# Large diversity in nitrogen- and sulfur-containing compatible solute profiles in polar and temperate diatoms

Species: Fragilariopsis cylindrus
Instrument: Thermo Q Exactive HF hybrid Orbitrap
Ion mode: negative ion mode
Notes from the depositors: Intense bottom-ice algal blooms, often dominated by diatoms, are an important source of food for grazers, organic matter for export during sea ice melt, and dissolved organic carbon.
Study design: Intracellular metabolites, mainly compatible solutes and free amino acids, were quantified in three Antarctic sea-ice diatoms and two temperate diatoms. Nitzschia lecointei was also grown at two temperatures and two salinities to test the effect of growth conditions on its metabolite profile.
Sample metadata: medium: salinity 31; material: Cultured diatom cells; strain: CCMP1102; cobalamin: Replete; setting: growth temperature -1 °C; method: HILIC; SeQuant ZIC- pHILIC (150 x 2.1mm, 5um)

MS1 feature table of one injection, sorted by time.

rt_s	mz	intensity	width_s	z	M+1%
503	118.040	3.1e5	7	-	-
503	157.051	3.0e5	5	-	-
503	92.024	2.9e5	17	-	-
503	134.035	2.7e5	9	-	-
503	105.045	2.4e5	6	-	-
503	159.067	2.4e5	11	-	-
503	136.051	2.1e5	17	-	-
503	163.062	2.1e5	7	-	-
503	175.062	2.0e5	4	-	-
503	155.910	1.9e5	40	-	-
503	90.009	1.4e5	5	-	-
503	61.027	1.1e5	13	-	-
503	160.051	1.0e5	7	-	-
503	162.067	9.9e4	13	-	-
503	190.073	7.7e4	21	-	-
503	133.059	7.5e4	12	-	-
503	146.035	6.8e4	9	-	-
503	80.024	5.8e4	11	-	-
504	248.916	8.9e4	22	-	-
504	346.872	8.3e4	24	-	-
505	248.054	2.3e5	87	-	-
505	61.004	1.3e5	15	-	-
505	61.010	7.4e4	10	-	-
507	105.018	5.3e4	11	-	-
508	61.027	1.1e5	16	-	-
509	60.979	9.8e4	10	-	-
509	172.028	7.4e4	6	-	-
509	171.138	6.2e4	33	-	-
510	148.863	6.1e4	15	-	-
510	199.170	5.8e4	10	-	-
511	60.983	5.5e5	10	-	-
511	66.009	1.3e5	22	-	-
511	60.957	1.0e5	6	-	-
511	137.940	6.8e4	16	-	-
512	132.867	6.8e5	45	-	-
512	80.916	6.2e5	4	-	-
512	133.051	3.1e5	6	-	-
512	162.842	3.1e5	7	-	-
512	148.051	2.6e5	7	-	-
512	196.064	2.2e5	71	-	-
512	164.839	2.1e5	5	-	-
512	122.035	1.8e5	7	-	-
512	122.975	1.6e5	6	-	-
512	175.062	1.5e5	7	-	-
512	257.939	1.1e5	15	-	-
512	135.067	7.9e4	6	-	-
512	119.024	7.1e4	16	-	-
512	152.046	6.4e4	10	-	-
512	233.155	5.7e4	57	-	-
512	61.027	1.1e5	17	-	-
512	278.055	1.1e5	19	-	-
512	219.099	5.1e4	26	-	-
512	73.028	4.9e4	7	-	-
512	201.113	4.4e4	7	-	-
512	239.113	3.8e4	29	-	-
514	107.036	3.8e5	7	-	-
514	325.185	6.6e4	26	-	-
515	60.967	4.5e5	7	-	-
516	60.869	1.7e5	33	-	-
516	244.066	9.0e4	13	-	-
516	138.019	5.4e4	36	-	-
517	98.973	5.1e4	13	-	-
518	60.008	6.9e5	32	-	-
518	60.947	1.2e5	11	-	-
518	198.954	1.1e5	56	-	-
518	60.979	9.7e4	12	-	-
518	153.030	9.2e4	23	-	-
518	141.000	6.2e4	20	-	-
518	117.018	4.7e4	14	-	-
519	132.885	5.4e5	45	-	-
519	134.883	1.2e5	12	-	-
519	133.040	6.8e4	14	-	-
520	130.040	4.2e5	5	-	-
520	120.056	3.7e5	5	-	-
520	131.035	3.2e5	7	-	-
520	171.067	2.9e5	6	-	-
520	157.051	2.9e5	7	-	-
520	118.040	2.9e5	7	-	-
520	148.051	2.4e5	7	-	-
520	105.045	1.9e5	7	-	-
520	146.071	1.1e5	14	-	-
520	187.062	1.1e5	10	-	-
520	202.073	8.7e4	12	-	-
520	121.040	8.6e4	32	-	-
520	162.066	7.3e4	19	-	-
520	190.073	6.8e4	7	-	-
520	161.082	6.6e4	13	-	-
520	225.089	6.1e4	26	-	-
521	186.078	2.1e5	7	-	-
521	198.078	1.8e5	7	-	-
521	90.009	1.7e5	8	-	-
521	89.013	1.2e5	7	-	-
521	116.024	1.2e5	18	-	-
521	189.078	1.0e5	7	-	-
521	184.062	9.5e4	10	-	-
521	133.059	9.4e4	7	-	-
521	185.083	9.1e4	6	-	-
521	173.046	9.1e4	7	-	-
521	119.024	8.5e4	4	-	-
521	239.106	7.0e4	29	-	-
521	154.086	5.4e4	11	-	-
521	178.054	5.2e4	41	-	-
521	134.071	5.1e4	14	-	-
521	108.056	5.1e4	14	-	-
522	60.983	4.1e5	19	-	-
522	150.041	1.5e5	13	-	-
522	156.042	4.9e4	9	-	-
523	107.036	4.7e5	5	-	-
523	60.979	8.1e4	7	-	-
524	147.029	4.2e4	18	-	-
525	125.899	4.4e4	42	-	-
525	105.018	3.5e4	5	-	-
526	126.986	7.0e4	11	-	-
526	148.863	5.6e4	9	-	-
526	199.170	3.2e4	7	-	-
527	172.061	1.1e5	17	-	-
527	128.900	3.5e4	6	-	-
527	108.039	3.2e4	10	-	-
527	166.061	3.2e4	6	-	-
528	233.924	3.9e4	8	-	-
528	65.013	2.6e5	9	-	-
528	110.925	1.7e5	36	-	-
528	61.017	1.3e5	14	-	-
528	96.056	5.8e4	10	-	-
528	100.039	4.9e4	6	-	-
528	186.043	4.9e4	9	-	-
528	140.046	4.8e4	14	-	-
528	162.078	4.6e4	12	-	-
528	269.055	4.1e4	13	-	-
528	97.040	3.5e4	8	-	-
529	348.870	5.4e4	21	-	-
530	163.062	2.1e5	11	-	-
530	65.997	1.7e5	9	-	-
530	172.028	8.4e4	15	-	-
530	152.046	4.7e4	8	-	-
530	123.019	4.6e4	7	-	-
531	122.035	1.6e5	9	-	-
531	213.073	5.7e4	20	-	-
532	256.094	3.9e5	12	1	11
532	97.972	6.8e4	58	-	-
532	73.028	5.7e4	22	-	-
532	106.980	3.7e4	10	-	-
532	106.922	3.6e4	8	-	-
532	74.993	3.4e4	11	-	-
533	150.979	1.2e5	12	-	-
533	168.836	5.6e4	5	-	-
533	209.934	5.0e4	22	-	-
533	141.000	4.5e4	18	-	-
533	328.981	3.0e4	10	-	-
534	129.018	5.2e5	41	-	-
534	212.939	1.7e5	19	-	-
534	114.935	1.6e5	7	-	-
534	306.999	1.5e5	8	-	-
534	212.951	1.0e5	13	-	-
534	61.027	9.0e4	19	-	-
534	126.903	6.8e4	41	-	-
534	448.873	4.7e4	8	-	-
534	177.859	4.0e4	8	-	-
534	117.019	3.5e4	4	-	-
535	210.942	3.8e5	22	-	-
535	210.954	2.9e5	11	-	-
535	227.444	6.4e4	21	-	-
535	138.859	4.0e4	30	-	-
537	364.945	3.3e5	13	1	21
537	246.919	1.4e5	18	-	-
537	96.976	6.2e4	17	-	-
537	124.006	5.9e4	11	-	-
537	152.960	5.0e4	9	-	-
537	448.890	4.8e4	10	-	-
537	247.061	4.3e4	17	-	-
538	170.996	4.8e4	13	-	-
538	197.022	3.1e4	8	-	-
538	137.986	2.9e4	13	-	-
539	60.967	3.0e5	6	-	-
539	248.916	1.1e5	22	-	-
539	482.972	9.9e4	9	-	-
539	328.969	5.4e4	11	-	-
539	130.956	4.9e4	18	-	-
540	127.075	3.8e4	17	-	-
540	60.975	3.7e4	6	-	-
540	74.961	2.9e4	6	-	-
541	116.071	3.2e5	25	-	-
541	114.935	1.8e5	11	-	-
541	60.869	1.2e5	10	-	-
541	182.093	8.8e4	10	-	-
541	211.943	6.1e4	15	-	-
541	152.871	3.8e4	30	-	-
542	74.024	5.1e4	16	-	-
542	180.859	3.9e4	20	-	-
542	166.835	3.1e4	5	-	-
543	65.013	4.5e5	4	-	-
543	66.009	2.2e5	6	-	-
543	95.024	1.6e5	5	-	-
543	108.019	1.3e5	4	-	-
543	175.072	1.3e5	14	-	-
543	124.121	6.5e4	17	-	-
543	146.035	6.4e4	10	-	-
543	210.078	6.0e4	7	-	-
543	201.078	5.9e4	5	-	-
543	61.010	4.7e4	8	-	-
